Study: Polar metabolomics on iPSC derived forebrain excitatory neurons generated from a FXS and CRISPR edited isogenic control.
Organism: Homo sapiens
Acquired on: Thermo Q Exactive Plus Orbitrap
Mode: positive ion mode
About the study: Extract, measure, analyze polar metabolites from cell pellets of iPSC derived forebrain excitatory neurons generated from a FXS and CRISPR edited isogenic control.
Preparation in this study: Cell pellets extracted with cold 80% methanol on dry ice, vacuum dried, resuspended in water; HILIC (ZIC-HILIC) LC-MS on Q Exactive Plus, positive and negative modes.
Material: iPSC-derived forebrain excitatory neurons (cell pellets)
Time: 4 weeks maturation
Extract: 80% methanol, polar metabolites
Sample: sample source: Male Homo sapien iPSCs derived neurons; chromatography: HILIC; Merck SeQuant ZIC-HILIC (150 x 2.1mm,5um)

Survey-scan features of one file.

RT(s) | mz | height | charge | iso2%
547 | 140.011 | 2.3e5 | - | -
547 | 184.106 | 2.2e5 | - | -
547 | 592.161 | 1.9e5 | - | -
547 | 397.103 | 1.6e5 | - | -
547 | 405.096 | 1.3e5 | - | -
547 | 184.031 | 1.2e5 | - | -
547 | 600.208 | 1.0e5 | - | -
549 | 428.109 | 3.2e5 | - | -
549 | 390.124 | 3.0e5 | - | -
549 | 449.088 | 1.9e5 | - | -
550 | 71.073 | 1.3e5 | - | -
550 | 265.080 | 1.3e5 | - | -
552 | 417.143 | 2.4e5 | - | -
552 | 221.186 | 1.3e5 | - | -
552 | 473.138 | 1.0e5 | - | -
553 | 428.036 | 2.0e5 | - | -
553 | 439.073 | 1.4e5 | - | -
553 | 120.091 | 8.0e4 | - | -
553 | 220.082 | 7.0e4 | - | -
553 | 121.069 | 6.4e4 | - | -
553 | 286.021 | 6.2e4 | - | -
555 | 205.082 | 5.5e4 | - | -
556 | 87.100 | 3.6e5 | - | -
556 | 417.091 | 2.7e5 | - | -
556 | 396.164 | 2.7e5 | - | -
556 | 90.055 | 1.2e5 | - | -
556 | 105.045 | 8.0e4 | - | -
556 | 405.009 | 5.3e4 | - | -
556 | 131.053 | 5.0e4 | - | -
557 | 489.114 | 4.2e5 | 1 | -
557 | 296.098 | 2.5e5 | - | -
557 | 263.050 | 1.4e5 | - | -
557 | 278.087 | 1.1e5 | - | -
557 | 194.033 | 1.1e5 | - | -
557 | 606.145 | 7.7e4 | - | -
557 | 291.016 | 6.2e4 | - | -
557 | 120.056 | 5.0e4 | - | -
557 | 144.138 | 4.6e4 | - | -
557 | 266.123 | 4.3e4 | - | -
559 | 423.079 | 3.8e5 | - | -
559 | 608.088 | 2.6e5 | - | -
559 | 445.061 | 2.4e5 | - | -
559 | 213.040 | 9.9e4 | - | -
559 | 315.143 | 9.1e4 | - | -
559 | 275.039 | 8.2e4 | - | -
559 | 118.082 | 7.1e4 | - | -
559 | 340.028 | 6.7e4 | - | -
559 | 107.061 | 6.6e4 | - | -
559 | 168.066 | 6.3e4 | - | -
559 | 156.042 | 6.2e4 | - | -
559 | 423.131 | 5.6e4 | - | -
559 | 115.964 | 4.9e4 | - | -
560 | 216.014 | 5.0e5 | - | -
560 | 204.087 | 2.4e5 | - | -
560 | 115.063 | 1.9e5 | - | -
560 | 138.055 | 1.9e5 | - | -
560 | 343.164 | 8.3e4 | - | -
560 | 325.154 | 7.6e4 | - | -
560 | 198.088 | 6.9e4 | - | -
560 | 215.094 | 6.4e4 | - | -
560 | 168.077 | 5.8e4 | - | -
560 | 139.988 | 4.4e4 | - | -
560 | 115.050 | 4.1e4 | - | -
562 | 234.025 | 3.1e5 | - | -
562 | 136.048 | 3.0e5 | - | -
562 | 245.113 | 2.1e5 | - | -
562 | 237.996 | 1.9e5 | - | -
562 | 630.071 | 9.3e4 | - | -
562 | 290.020 | 8.8e4 | - | -
562 | 310.113 | 7.7e4 | - | -
562 | 281.128 | 5.2e4 | - | -
562 | 171.138 | 4.9e4 | - | -
562 | 298.097 | 4.6e4 | - | -
562 | 87.045 | 4.1e4 | - | -
563 | 100.112 | 3.5e5 | - | -
563 | 97.992 | 2.8e5 | - | -
563 | 158.986 | 8.3e4 | - | -
563 | 114.070 | 4.6e4 | - | -
563 | 82.053 | 4.4e4 | - | -
565 | 139.123 | 4.9e5 | - | -
565 | 164.067 | 2.4e5 | - | -
565 | 120.102 | 1.6e5 | - | -
566 | 152.022 | 7.1e4 | - | -
566 | 252.048 | 4.8e4 | - | -
566 | 129.139 | 4.7e4 | - | -
566 | 150.027 | 4.1e4 | - | -
566 | 168.964 | 3.6e4 | - | -
566 | 73.085 | 3.5e4 | - | -
566 | 268.030 | 3.4e4 | - | -
566 | 158.118 | 3.0e4 | - | -
568 | 139.018 | 4.4e5 | - | -
568 | 445.165 | 2.9e5 | 1 | -
568 | 417.143 | 2.6e5 | 1 | -
568 | 203.223 | 1.1e5 | - | -
568 | 157.988 | 9.4e4 | - | -
568 | 576.193 | 6.0e4 | - | -
568 | 167.082 | 4.8e4 | - | -
568 | 140.069 | 4.6e4 | - | -
568 | 339.264 | 4.4e4 | - | -
568 | 252.144 | 4.2e4 | - | -
